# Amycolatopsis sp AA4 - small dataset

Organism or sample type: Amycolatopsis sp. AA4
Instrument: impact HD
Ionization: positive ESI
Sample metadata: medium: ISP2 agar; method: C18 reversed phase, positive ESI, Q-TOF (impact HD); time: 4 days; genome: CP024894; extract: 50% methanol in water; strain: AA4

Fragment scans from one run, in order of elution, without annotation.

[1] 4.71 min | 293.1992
81.0399=6|93.0415=4|95.0572=3|105.0432=3|107.0577=3|109.0377=9|111.0520=6|119.0597=4|121.0397=5|121.0757=4|123.0551=100|124.0582=13|135.0565=15|135.0933=4|136.0634=5|137.0729=5|145.0768=3|147.0938=4|149.0780=7|159.0952=7|160.0959=3|163.0908=4|165.1069=5|173.1117=3|177.1067=5|179.1222=11|191.1247=5|201.1094=4|213.0352=4|219.1211=9|233.1728=3|237.1336=50|251.1460=3|275.1870=8|291.0808=4|293.1990=25

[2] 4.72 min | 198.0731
81.0406=5|95.0583=4|115.0286=22|117.0331=4|118.0399=7|127.0318=5|128.0374=79|129.0433=17|130.0410=19|131.0466=9|133.0067=5|140.0274=10|141.0423=9|142.0511=11|143.0610=25|144.0606=6|152.0385=22|153.0474=14|154.0430=99|155.0496=72|156.0236=20|156.0577=6|156.9398=8|167.0562=7|168.0606=32|169.0695=12|170.0758=92|198.0730=100

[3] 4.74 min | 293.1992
81.0391=4|109.0386=8|123.0552=25|124.0588=3|135.0565=10|179.1237=100|180.1265=12|191.1260=3|193.1394=3|237.1337=3|247.1901=2|275.1847=3|293.1990=16

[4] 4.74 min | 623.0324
125.9671=4|289.9313=5|290.9170=5|331.9438=9|351.9507=8|373.9551=4|393.9616=19|395.9609=4|413.9724=13|415.9672=13|455.9815=17|457.9818=4|475.9881=14|477.9847=33|478.9905=4|540.0052=80|541.0053=8|558.0147=28|623.0310=100

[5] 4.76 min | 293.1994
79.0217=2|81.0395=3|93.0419=2|102.0638=2|109.0364=12|109.0750=4|121.0405=4|122.0453=4|123.0549=25|124.0576=5|135.0574=13|136.0602=2|145.0812=2|149.0723=4|165.1064=5|167.1253=3|179.1234=100|180.1272=15|193.1399=4|231.1643=2|266.9839=2|281.0362=2|293.1989=11

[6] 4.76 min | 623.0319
269.9245=5|289.9326=4|331.9478=6|351.9519=7|393.9637=21|413.9704=11|415.9639=15|455.9842=12|475.9917=15|477.9862=29|478.9831=4|540.0042=86|541.0076=7|558.0154=23|623.0321=100

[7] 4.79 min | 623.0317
269.9241=4|289.9319=6|331.9452=11|333.9427=4|351.9524=7|353.9474=5|373.9571=4|393.9648=21|413.9694=11|415.9673=13|455.9827=20|457.9770=5|475.9900=19|477.9840=37|478.9786=4|540.0041=85|541.0091=10|558.0143=34|559.0212=4|623.0325=100

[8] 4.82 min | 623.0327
269.9221=4|274.9197=4|289.9329=5|290.9150=4|311.9377=4|329.9491=5|331.9451=12|333.9424=5|351.9491=5|373.9585=6|393.9631=22|413.9707=15|415.9675=14|455.9831=17|457.9771=6|475.9871=17|477.9846=38|540.0038=100|541.0069=9|558.0140=31|623.0325=97

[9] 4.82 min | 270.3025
102.0995=2|106.0590=2|140.0251=6|167.0393=29|168.0475=2|184.1867=8|185.0511=15|186.2026=22|187.2071=5|195.0352=3|213.0913=3|226.2321=2|270.3023=100

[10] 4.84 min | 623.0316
289.9318=5|329.9497=4|331.9453=9|333.9426=5|351.9515=6|393.9625=15|395.9617=4|413.9690=12|415.9652=10|455.9820=17|457.9797=5|475.9900=20|477.9846=37|540.0032=96|541.0073=12|558.0128=30|623.0320=100

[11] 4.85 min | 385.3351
84.0512=71|85.0540=5|95.0588=5|96.0174=6|96.9995=30|98.0315=9|109.0717=5|116.0441=5|119.0563=4|124.9975=8|126.0289=6|129.0778=45|130.0620=100|131.0658=8|144.0418=35|147.0899=57|161.0708=5|162.0546=6|242.2318=40|243.2397=10|365.1807=5|383.2508=7|385.3335=34

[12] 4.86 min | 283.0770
81.0364=2|85.9757=3|121.0757=4|128.0381=3|133.0398=3|133.0764=3|135.0538=3|142.0505=3|142.1323=3|143.0619=5|155.0512=3|163.1409=3|170.0752=13|198.0734=100|199.0754=11|240.2518=5

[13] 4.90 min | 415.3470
70.0333=10|95.0582=3|105.0432=2|107.0572=3|109.0748=2|112.0603=13|114.0778=4|115.0601=44|116.0447=28|116.0640=5|117.0481=3|119.0604=5|130.0721=6|133.0400=29|133.0739=4|134.0450=3|141.0421=3|158.0706=36|159.0740=3|175.0979=32|176.0956=3|256.2503=3|310.2975=2|353.3091=5|354.2923=26|355.2956=4|361.3088=3|380.3081=5|396.3192=15|397.3318=4|398.3254=5|413.3425=100|415.3452=6

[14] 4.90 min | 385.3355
83.0558=5|84.0517=100|85.0507=7|123.0928=8|129.0771=13|130.0624=57|131.0635=9|147.0899=52|195.0812=5|230.0875=5|242.2302=6|322.3036=13|385.3330=28

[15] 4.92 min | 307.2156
81.0401=3|83.0559=4|93.0404=4|95.0584=3|107.0587=3|109.0383=10|109.0738=2|111.0528=2|119.0594=4|121.0764=3|123.0552=100|124.0592=8|131.0613=2|133.0747=3|135.0563=12|135.0918=3|136.0646=5|137.0717=4|147.0934=2|149.0744=4|149.1094=5|159.0953=7|173.1116=3|177.1067=8|191.1243=5|193.1406=6|201.1091=2|219.1213=4|237.1335=56|238.1363=5|251.1487=5|289.2043=5|307.2148=24

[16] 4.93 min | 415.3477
70.0336=24|80.9190=2|84.0500=3|97.0735=3|105.0437=3|112.0563=5|113.0437=7|114.0763=4|115.0603=100|116.0451=45|117.0454=3|119.0596=3|121.0749=6|123.0923=3|130.0762=3|133.0403=28|133.0744=8|134.0458=3|142.9923=3|157.0797=3|158.0695=23|159.0549=7|175.0982=15|256.2532=4|310.2939=3|334.3087=3|354.2910=9|361.3146=4|379.3241=9|380.3108=8|396.3123=8|397.3284=7|398.3180=10|413.2334=3|413.3428=48|415.3448=11

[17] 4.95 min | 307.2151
107.0595=3|109.0377=15|109.0747=2|119.0592=3|123.0552=40|124.0591=2|135.0559=11|143.0622=3|145.0789=3|159.0956=3|177.1064=3|193.1401=100|194.1442=11|201.1117=2|237.1324=9|289.2030=3|307.2145=26

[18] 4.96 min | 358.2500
84.0150=56|95.0575=10|102.0269=28|130.0267=100|131.0275=6|143.0312=4|148.0376=96|185.1341=5|199.9047=6

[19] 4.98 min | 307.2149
81.0387=2|91.0247=3|95.0565=2|105.0423=3|109.0391=7|110.0400=2|123.0561=15|124.0581=2|135.0560=12|137.0737=2|143.0622=4|145.0767=3|149.0717=2|157.0794=5|181.1376=3|185.1132=2|193.1403=100|194.1441=14|207.1569=3|237.1343=3|245.1725=2|289.2010=2|307.2148=20

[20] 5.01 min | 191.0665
165.0477=40|166.0537=5|187.0382=4|189.0511=88|191.0664=100

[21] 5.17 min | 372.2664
71.0536=2|84.0146=55|85.0177=3|95.0574=7|102.0272=33|109.0753=3|130.0254=100|131.0294=7|148.0379=67|149.0402=5

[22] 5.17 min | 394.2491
119.0573=8|142.9831=5|152.0087=18|152.0458=11|170.0225=22|223.0794=6|379.3042=7|394.2487=100

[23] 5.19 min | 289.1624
69.0390=5|81.0405=6|88.0456=5|95.0575=8|98.0756=7|111.0886=6|130.9862=6|207.0291=4|242.2318=11|289.1629=100

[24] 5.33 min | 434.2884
81.0378=2|88.9765=11|95.0570=4|97.0731=3|106.9909=9|109.0736=4|119.9865=28|122.0029=7|122.0824=2|123.0905=4|132.0259=3|133.0080=5|135.0088=2|160.0202=6|178.0343=5|179.0178=100|180.0206=8|196.0452=30|253.2608=2|256.2508=5|264.2531=2|280.2567=7|281.2531=3|312.2242=2|313.2657=12|326.2579=27|327.2647=8|358.2322=14|359.2375=6|360.2343=2

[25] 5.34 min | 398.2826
84.0153=49|95.0567=7|102.0278=25|105.0426=3|107.0576=17|109.0730=5|119.0632=3|121.0767=5|130.0254=100|131.0296=6|133.0420=7|135.0558=6|135.0930=6|137.1063=4|142.9865=4|148.0374=78|149.0416=9|149.1055=5|164.0069=3|184.9573=3|207.0798=4|233.2146=5

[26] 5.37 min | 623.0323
290.9176=5|331.9459=10|351.9529=5|373.9593=4|393.9606=18|413.9726=10|415.9652=12|455.9824=17|475.9897=20|477.9855=30|540.0037=87|541.0049=9|558.0135=29|623.0314=100

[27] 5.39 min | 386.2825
81.0391=2|84.0147=44|84.9979=2|85.0172=4|95.0571=7|102.0272=31|109.0753=4|130.0252=100|131.0281=8|148.0376=79|149.0412=8

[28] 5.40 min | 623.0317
303.1809=5|309.9452=4|311.9388=4|331.9439=8|333.9398=5|351.9550=7|393.9639=16|395.9652=4|413.9686=12|415.9654=11|455.9830=16|457.9809=5|475.9893=19|477.9842=33|478.9755=4|540.0035=90|541.0089=10|558.0148=29|623.0319=100

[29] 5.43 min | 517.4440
69.0380=9|71.0537=3|83.0554=34|84.0587=3|85.0708=5|97.0726=54|98.0765=4|99.0886=2|111.0900=54|112.0935=6|113.1050=2|125.1075=26|126.1101=4|135.0940=2|139.1244=14|143.1203=4|149.1108=3|153.1406=4|167.1566=3|195.1907=4|205.1765=3|213.2042=100|214.2066=14

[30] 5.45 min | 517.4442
69.0378=13|71.0553=5|79.0230=2|83.0554=43|84.0589=9|85.0719=5|95.0224=3|97.0729=77|98.0746=5|99.0890=3|109.0737=5|111.0897=71|112.0964=7|125.1071=24|135.0920=3|137.1083=4|139.0885=5|139.1244=24|140.0410=2|153.1070=5|158.1417=2|163.1268=3|169.1733=3|172.0582=2|205.1744=5|213.2052=100|214.2086=15|303.1791=4

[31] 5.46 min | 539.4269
117.0646=5|123.0902=8|125.1086=13|137.1081=13|161.1046=6|207.1930=12|281.1960=100|282.1994=17|283.2002=6|303.1807=9|315.1807=20

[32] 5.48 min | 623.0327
289.9324=6|331.9413=8|351.9534=5|393.9634=21|413.9717=9|415.9651=10|455.9818=14|457.9727=5|475.9882=15|477.9856=32|540.0027=86|541.0068=9|558.0152=29|623.0310=100

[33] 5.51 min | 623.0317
331.9443=7|351.9497=8|353.9460=5|393.9629=14|413.9684=9|415.9648=9|455.9834=19|457.9814=6|475.9910=14|477.9853=31|540.0033=79|541.0067=9|558.0144=24|623.0315=100

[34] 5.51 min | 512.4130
89.0306=6|133.0612=22|177.0903=10|181.0669=3|184.9633=3|218.0614=3|225.0926=2|259.1494=4|283.2497=3|327.1932=10|397.1499=3|453.2099=15|454.2187=4|473.2412=3|509.2748=100|510.2787=55

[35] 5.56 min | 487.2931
263.0330=42|264.0343=4|319.0986=71|320.1026=15|375.1636=100|376.1689=26|377.1752=3|393.1725=2|431.2288=11|432.2349=3

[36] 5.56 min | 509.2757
104.0797=3|256.2518=2|283.2509=2|317.1947=2|318.2061=2|376.1746=2|433.2368=3|453.2096=12|454.2202=2|507.2739=2|507.3295=9|509.2746=100

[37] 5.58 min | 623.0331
125.9673=4|269.9224=7|274.9188=4|287.9346=4|289.9314=6|290.9156=5|291.9251=4|311.9370=4|331.9445=9|351.9533=8|373.9550=4|393.9629=20|395.9561=5|413.9700=12|415.9655=15|455.9831=18|457.9789=5|475.9893=23|477.9856=39|478.9819=5|540.0042=100|541.0048=8|558.0137=30|623.0332=96

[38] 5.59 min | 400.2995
84.0143=22|85.0194=5|97.0732=6|102.0272=23|109.0372=5|109.0744=5|110.0759=6|130.0255=100|148.0388=61|149.0430=8|213.0442=5

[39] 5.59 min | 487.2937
176.0515=8|184.9614=9|263.0348=29|264.0391=6|301.1653=8|319.0992=84|320.1015=23|375.1644=100|376.1693=44|393.1747=5|431.2292=14|432.2243=6|485.3183=6

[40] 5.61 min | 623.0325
289.9327=5|290.9126=4|322.2619=17|323.2616=5|331.9435=10|333.9376=4|351.9493=6|373.9528=5|393.9619=16|413.9692=8|415.9658=13|455.9837=19|457.9810=5|475.9887=15|477.9860=27|540.0040=78|541.0071=9|558.0163=24|623.0325=100
